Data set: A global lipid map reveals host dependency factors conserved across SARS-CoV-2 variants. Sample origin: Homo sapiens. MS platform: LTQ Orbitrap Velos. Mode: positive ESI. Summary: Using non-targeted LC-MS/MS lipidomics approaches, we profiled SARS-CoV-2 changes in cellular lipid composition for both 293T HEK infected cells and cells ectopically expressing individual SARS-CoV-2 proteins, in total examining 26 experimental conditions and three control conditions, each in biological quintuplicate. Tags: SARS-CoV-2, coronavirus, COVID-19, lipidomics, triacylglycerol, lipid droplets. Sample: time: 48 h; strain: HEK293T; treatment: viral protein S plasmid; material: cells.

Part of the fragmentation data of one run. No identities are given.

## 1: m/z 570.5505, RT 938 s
{"ms2": [[272.2475, 999], [225.1290, 443], [254.3085, 230], [496.4913, 142], [328.3386, 132], [135.0335, 79], [149.0413, 79], [207.2045, 63], [122.9753, 57], [121.0564, 40], [137.0772, 37], [553.4775, 35], [153.1272, 33], [514.6077, 31], [150.1728, 30], [163.1735, 29], [125.1358, 27], [151.1322, 25], [283.1391, 21], [299.2799, 21], [371.2841, 19], [552.4083, 16], [158.1550, 14], [173.1377, 13], [209.1995, 13], [310.3510, 12], [165.1906, 12], [177.2122, 12], [111.0805, 11], [198.2245, 11]]}

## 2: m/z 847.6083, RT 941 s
{"ms2": [[509.4024, 999], [459.3417, 670], [847.5992, 606], [789.5029, 441], [829.6703, 395], [760.4640, 383], [662.7802, 368], [565.5180, 355], [672.6232, 335], [773.7885, 309], [788.6907, 306], [735.4224, 302], [285.1762, 250], [765.5853, 237], [604.6215, 228], [429.3163, 222], [461.3317, 204], [828.7808, 190], [517.4510, 186], [607.4948, 185], [543.4290, 181], [786.8502, 180], [830.5687, 175], [284.2270, 173], [746.5191, 163], [787.7859, 161], [457.3383, 160], [519.3183, 159], [283.0520, 158], [703.1491, 151], [584.4294, 144], [557.4781, 144], [309.2521, 121], [811.7551, 120], [513.3995, 118], [508.3168, 116]]}

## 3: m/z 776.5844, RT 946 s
{"ms2": [[522.3229, 999], [504.3293, 500], [183.9950, 385], [717.3646, 191], [758.6295, 80], [593.5012, 57], [718.1706, 10]]}

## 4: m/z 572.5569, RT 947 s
{"ms2": [[273.2578, 999], [272.2053, 908], [274.2516, 537], [226.1171, 490], [225.1263, 462], [498.5304, 191], [255.2499, 182], [329.3828, 155], [136.0144, 153], [554.6677, 150], [497.5417, 128], [227.2502, 106], [123.0680, 105], [135.1013, 102], [149.1061, 85], [328.2631, 85], [151.0862, 83], [555.4366, 80], [207.1870, 77], [256.2438, 73], [138.0654, 63], [120.9958, 63], [330.3245, 60], [153.0681, 60], [163.1183, 58], [150.1450, 55], [137.0740, 54], [181.1177, 53], [158.1959, 53], [154.1004, 51], [515.5157, 48], [152.1717, 45], [164.1176, 41], [208.1969, 40], [124.0417, 36], [312.1650, 29]]}

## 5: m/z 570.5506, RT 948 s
{"ms2": [[272.3379, 999], [225.1842, 456], [254.3055, 197], [496.5590, 133], [328.3320, 120], [271.3275, 86], [135.0518, 81], [149.1057, 70], [137.0811, 47], [121.0770, 46], [125.1069, 38], [123.1591, 38], [207.1512, 37], [151.1112, 32], [514.6097, 31], [163.1919, 18], [173.1993, 16], [253.2907, 13], [165.2159, 11], [223.2165, 11], [209.2289, 10]]}

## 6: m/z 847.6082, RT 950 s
{"ms2": [[789.5761, 999], [788.9124, 327], [746.4777, 270], [282.9957, 196], [829.4144, 194], [222.0577, 153], [284.1493, 130], [285.0676, 126], [509.3260, 120], [459.3681, 102], [726.6541, 97], [565.2368, 82], [578.2645, 82], [462.2238, 78], [830.3320, 68], [760.5062, 65], [503.3649, 61], [823.4412, 60], [507.4381, 53], [587.3864, 53], [697.5325, 48], [787.9298, 43], [181.0826, 42], [464.3546, 41], [756.7393, 38], [749.6442, 37], [677.7274, 36], [702.3646, 36], [647.4640, 36], [506.3169, 36], [582.1864, 35], [547.2245, 35], [526.3664, 35], [463.2805, 35], [662.7664, 34], [735.5030, 32]]}

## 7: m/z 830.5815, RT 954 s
{"ms2": [[743.4574, 999], [744.4152, 208], [570.6104, 200], [772.6084, 194], [812.3155, 138], [771.2103, 114], [645.6868, 113], [571.4870, 113], [184.0492, 78], [516.3664, 62], [674.0468, 59], [745.5138, 58], [565.6170, 51], [714.3632, 40], [461.2597, 38], [463.2759, 34], [459.3098, 34], [441.1389, 33], [460.1456, 31], [787.5823, 31], [749.4221, 29], [813.7068, 29], [588.5674, 26], [559.2624, 26], [796.3977, 26], [609.5742, 25], [812.9786, 24], [525.4846, 24], [433.2000, 23], [729.5245, 22], [566.2672, 22], [780.6669, 21], [711.3865, 20], [576.3733, 20], [485.2067, 20], [573.5614, 18]]}

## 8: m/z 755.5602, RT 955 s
{"ms2": [[570.5503, 999], [184.0744, 570], [272.2978, 117], [225.2225, 98], [359.3281, 91], [185.0784, 69], [299.2599, 59], [95.0866, 53], [346.3374, 49], [123.1177, 31], [312.2537, 27], [660.9458, 26], [99.0290, 23], [433.0712, 23], [181.0512, 22], [254.2887, 22], [683.0350, 22], [318.8031, 22], [524.0696, 21], [171.1063, 21], [509.5780, 21], [484.7078, 21], [155.8244, 21], [137.1347, 20], [109.8414, 20], [154.0021, 20], [98.0107, 19], [407.4343, 19], [90.0173, 19], [149.8505, 19], [167.0250, 19]]}

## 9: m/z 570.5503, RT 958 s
{"ms2": [[272.2744, 999], [225.1603, 421], [254.2049, 195], [496.4724, 119], [135.0540, 91], [149.1405, 63], [150.9472, 55], [158.1459, 51], [121.0310, 51], [207.2310, 45], [570.5567, 44], [137.0704, 43], [271.2699, 41], [153.0532, 37], [123.0459, 33], [514.5691, 32], [172.1740, 31], [163.2016, 30], [130.1297, 25], [281.2270, 22], [144.1486, 22], [125.1604, 21], [177.1650, 20], [167.0293, 18], [165.1369, 18], [136.1252, 15], [159.1450, 13], [209.1331, 12], [270.1832, 12], [553.3862, 11], [512.3136, 11], [173.1225, 10]]}

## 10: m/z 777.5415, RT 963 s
{"ms2": [[207.9995, 999], [570.5511, 283], [120.9669, 126], [592.5330, 98], [184.0745, 51], [110.0219, 34], [690.5097, 19], [225.2233, 18], [272.2979, 17], [448.2826, 14], [208.0285, 14], [777.5428, 12], [401.2078, 11], [610.5437, 11]]}

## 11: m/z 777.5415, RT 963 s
{"ms2": [[207.9124, 999], [690.4877, 751], [570.4918, 720], [592.4985, 322], [679.5665, 294], [610.5018, 59], [689.4725, 50], [718.4564, 41], [717.5327, 36], [461.3245, 34], [184.0079, 32], [678.5502, 23], [488.2914, 23], [571.1050, 22], [535.3431, 21], [716.5958, 11], [506.3359, 10]]}

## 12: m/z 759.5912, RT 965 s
{"ms2": [[701.5054, 999], [618.4790, 248], [716.5073, 211], [700.4309, 164], [574.6257, 120], [572.5242, 107], [741.7121, 47], [573.7405, 39], [709.4053, 37], [504.1273, 25], [281.1708, 18], [447.3098, 16], [415.6940, 15], [264.2854, 14], [461.1812, 13], [447.9760, 13], [703.8500, 13], [199.2157, 13], [702.5587, 12], [520.1663, 12], [580.8513, 12], [488.8547, 12], [724.6841, 12], [576.6514, 11], [273.2759, 11], [197.1463, 11], [639.4508, 11], [401.2115, 11], [727.6033, 11]]}

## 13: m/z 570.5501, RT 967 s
{"ms2": [[272.2839, 999], [225.1551, 454], [254.2599, 175], [328.3390, 133], [496.5016, 116], [135.0515, 94], [149.0313, 59], [123.0573, 58], [271.1755, 57], [121.1264, 46], [151.1276, 39], [137.0373, 37], [125.1240, 34], [153.1667, 33], [207.2052, 31], [172.2209, 27], [514.5865, 26], [144.1529, 22], [163.1522, 20], [186.1972, 17], [281.3002, 16], [165.1516, 15], [299.1753, 15], [164.1872, 15], [177.2202, 14], [173.1255, 13], [136.0806, 12], [149.9278, 12], [243.2917, 11], [195.1681, 10], [253.3189, 10]]}

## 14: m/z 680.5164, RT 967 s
{"ms2": [[184.0744, 999], [185.0780, 287], [186.0788, 129], [184.0539, 21]]}

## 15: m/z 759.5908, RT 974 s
{"ms2": [[701.4642, 999], [700.5779, 180], [699.6377, 128], [617.4758, 112], [618.3947, 104], [685.4384, 97], [742.5066, 96], [572.5620, 82], [716.5643, 79], [340.8846, 75], [340.2147, 75], [634.5845, 73], [709.7706, 72], [674.4720, 68], [506.4814, 67], [702.4268, 65], [511.8391, 52], [574.4572, 52], [433.4081, 51], [698.6742, 51], [186.1732, 35], [710.5472, 35], [612.2520, 32], [595.3986, 28], [664.4932, 27], [312.3235, 25], [537.1608, 23], [584.6626, 23], [479.5823, 19], [500.2252, 13]]}

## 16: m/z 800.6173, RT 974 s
{"ms2": [[617.4576, 999], [146.9826, 617], [713.4958, 287], [595.4761, 213], [184.0745, 208], [741.4543, 157], [712.4926, 140], [460.2539, 49], [570.5479, 49], [513.2418, 47], [470.2699, 35], [759.9631, 31], [95.0862, 25], [752.7344, 24], [537.7797, 23], [788.2578, 23], [243.9109, 22], [547.5564, 21], [97.0152, 21], [688.7002, 21], [586.9414, 21], [509.6965, 20], [230.2628, 20], [155.0641, 20], [109.1018, 20], [233.8507, 20], [675.5353, 19]]}

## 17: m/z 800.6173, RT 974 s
{"ms2": [[741.4382, 999], [712.4583, 214], [713.4874, 120], [617.4083, 117], [740.5977, 100], [570.5109, 41], [460.2219, 37], [230.9763, 24], [461.2823, 23], [459.1887, 23], [184.0522, 15], [511.2219, 14], [569.6502, 13], [781.4685, 12], [659.2867, 11], [742.4247, 10]]}

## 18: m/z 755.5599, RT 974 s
{"ms2": [[184.0743, 999], [570.5494, 420], [185.0779, 151], [755.5697, 77], [95.0859, 38], [272.2987, 37], [359.3293, 34], [514.4654, 33], [109.1018, 25], [225.2224, 25], [346.3360, 25], [184.0495, 24], [662.5086, 15], [299.2596, 15], [638.4555, 14], [366.0836, 14], [434.7437, 14], [656.9001, 14], [206.8314, 13], [742.5968, 13], [516.6172, 13], [351.1646, 13], [246.1894, 12], [278.1216, 12], [91.9612, 12], [254.2883, 12], [329.3437, 12], [409.9848, 12], [173.1175, 11], [107.0888, 11]]}

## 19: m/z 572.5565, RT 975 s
{"ms2": [[273.2497, 999], [272.2714, 739], [225.1790, 422], [226.1458, 389], [274.3161, 264], [572.5601, 207], [255.2286, 202], [254.2226, 192], [497.5226, 137], [135.0359, 135], [329.2812, 127], [123.0411, 101], [498.5155, 100], [328.2673, 93], [137.0721, 83], [149.0428, 77], [136.0458, 76], [121.0538, 74], [227.1508, 68], [330.3519, 59], [150.0900, 53], [151.0347, 52], [172.0644, 49], [158.1515, 41], [153.0570, 40], [208.1776, 37], [207.2524, 35], [122.1004, 35], [124.0926, 33], [173.1138, 32], [163.1674, 32], [125.0324, 31], [138.0447, 29], [159.1878, 29], [496.5756, 28], [174.1398, 28]]}

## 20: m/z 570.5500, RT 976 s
{"ms2": [[272.2840, 999], [225.1978, 470], [254.2742, 213], [328.3764, 125], [496.5183, 106], [135.0655, 94], [149.1707, 76], [137.1428, 67], [121.0534, 55], [123.1658, 50], [207.2516, 49], [151.1313, 43], [271.2855, 42], [163.1916, 36], [153.1815, 35], [125.1037, 28], [165.1709, 23], [514.5781, 18], [243.2756, 17], [299.3088, 16], [136.1682, 16], [223.1410, 15], [139.1769, 12], [191.1301, 10]]}

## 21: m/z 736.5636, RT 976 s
{"ms2": [[595.5645, 999], [184.0012, 722], [718.5366, 587], [678.5013, 416], [719.6073, 282], [380.4553, 113], [551.6044, 85], [701.5841, 72], [676.4656, 69], [563.7061, 67], [638.7139, 57], [661.9344, 52], [476.5605, 50], [577.5165, 49], [677.5594, 44], [612.5146, 40], [594.4601, 39], [667.5374, 39], [340.3519, 36], [422.3564, 35], [571.6962, 33], [425.2613, 32], [166.9794, 32], [693.3776, 28], [659.6428, 27], [663.4573, 26], [186.0176, 25], [660.4478, 24], [549.8882, 24], [649.1888, 24], [305.2194, 23], [407.3519, 21], [484.3553, 20], [679.5201, 20], [451.8035, 19], [439.4341, 17]]}

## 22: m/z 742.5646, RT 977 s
{"ms2": [[184.0419, 999], [618.6136, 577], [570.7454, 280], [683.5727, 147], [724.4370, 145], [617.7773, 91], [535.6417, 89], [684.4951, 87], [644.7881, 59], [725.6732, 57], [682.8214, 47], [686.9534, 44], [588.5149, 43], [500.3478, 41], [700.0253, 39], [624.0910, 38], [707.6964, 37], [353.4370, 34], [706.8039, 33], [619.5222, 31], [574.8798, 29], [698.5977, 29], [487.3802, 26], [696.0385, 24], [589.9874, 24], [693.2458, 23], [655.7135, 23], [587.5668, 23], [288.3619, 23], [463.3084, 22], [612.6406, 22], [461.2881, 21], [485.7107, 21], [633.6419, 21], [390.1761, 19], [413.2394, 19]]}

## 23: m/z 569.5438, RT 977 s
{"ms2": [[225.2606, 999], [271.2853, 920], [495.8073, 227], [254.3157, 223], [253.2252, 218], [149.1129, 142], [551.4463, 116], [207.1925, 87], [135.0145, 87], [513.5317, 80], [125.1481, 65], [171.1982, 63], [283.3030, 62], [126.1068, 58], [281.2813, 56], [177.1829, 54], [121.1477, 51], [223.0538, 49], [514.5953, 44], [252.2635, 41], [151.0540, 37], [169.0881, 35], [309.2999, 29], [328.3510, 27], [457.3040, 27], [539.6744, 26], [345.3770, 26], [267.1211, 26], [494.8948, 26], [270.3221, 26], [330.0124, 25], [291.0349, 24]]}

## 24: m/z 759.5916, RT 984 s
{"ms2": [[700.5328, 999], [716.4594, 822], [701.6016, 758], [741.6089, 511], [574.7397, 497], [699.5363, 483], [504.3386, 323], [282.2408, 297], [447.3001, 267], [572.6273, 239], [618.6052, 196], [615.6520, 169], [742.4302, 167], [184.1402, 154], [341.1924, 152], [433.3620, 147], [356.2877, 134], [509.5094, 122], [573.6406, 122], [731.9264, 120], [676.9189, 117], [445.2614, 115], [481.9641, 114], [340.3372, 113], [503.3611, 113], [601.4439, 105], [536.8259, 104], [709.8046, 103], [325.1522, 98], [704.4692, 98], [505.5164, 93], [281.0646, 88], [483.1956, 87], [672.6387, 86], [698.2757, 81], [592.1511, 78]]}

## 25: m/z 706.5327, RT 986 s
{"ms2": [[184.0743, 999], [185.0779, 265], [186.0787, 124], [125.0005, 15], [184.0452, 14], [184.0509, 13], [706.5306, 11]]}

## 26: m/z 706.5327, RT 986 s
{"ms2": [[184.0295, 999], [185.0199, 334], [186.0049, 137]]}

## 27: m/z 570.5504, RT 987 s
{"ms2": [[272.2555, 999], [225.1322, 452], [254.2867, 209], [553.3234, 112], [496.5494, 107], [135.0284, 103], [149.0475, 68], [163.1201, 59], [137.0536, 55], [123.1248, 53], [121.0341, 41], [207.1442, 38], [552.3655, 35], [125.0403, 26], [151.1379, 22], [371.2816, 21], [271.3404, 20], [299.2346, 19], [136.1205, 18], [209.1451, 17], [133.0371, 17], [153.0625, 17], [310.3175, 16], [129.0963, 16], [177.1728, 15], [144.1371, 14], [252.3126, 13], [157.1400, 12], [165.1858, 11], [226.0885, 10], [237.1711, 10], [512.4857, 10], [215.1548, 10]]}

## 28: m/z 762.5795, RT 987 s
{"ms2": [[621.5090, 999], [704.5371, 841], [577.6005, 726], [184.0153, 259], [550.3428, 195], [563.5374, 185], [744.6460, 155], [702.6957, 152], [476.3999, 120], [743.9516, 93], [726.6386, 85], [576.5828, 83], [575.4630, 80], [703.5528, 69], [450.3281, 68], [620.3668, 53], [745.5631, 51], [718.5694, 47], [603.6773, 46], [496.4321, 45], [753.7308, 43], [719.6097, 41], [701.7005, 40], [727.4146, 39], [452.3781, 35], [699.5900, 35], [675.6755, 34], [522.2810, 32], [579.6220, 31], [752.8773, 31], [570.6716, 30], [217.9497, 28], [494.3527, 27], [681.3417, 27], [721.5493, 26], [396.3810, 25]]}

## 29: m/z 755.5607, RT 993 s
{"ms2": [[184.0742, 999], [570.5494, 334], [185.0777, 142], [222.0148, 63], [755.5711, 38], [630.8309, 23], [346.3351, 22], [359.3328, 18], [605.3189, 18], [272.2981, 17], [659.3539, 17], [552.9259, 16], [241.8789, 16], [261.9055, 16], [588.2454, 16], [257.7564, 16], [153.9430, 16], [454.8607, 16], [509.6754, 16], [126.0878, 13]]}

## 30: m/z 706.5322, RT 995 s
{"ms2": [[184.0744, 999], [185.0780, 254], [186.0787, 121], [184.1029, 17], [125.0006, 11]]}
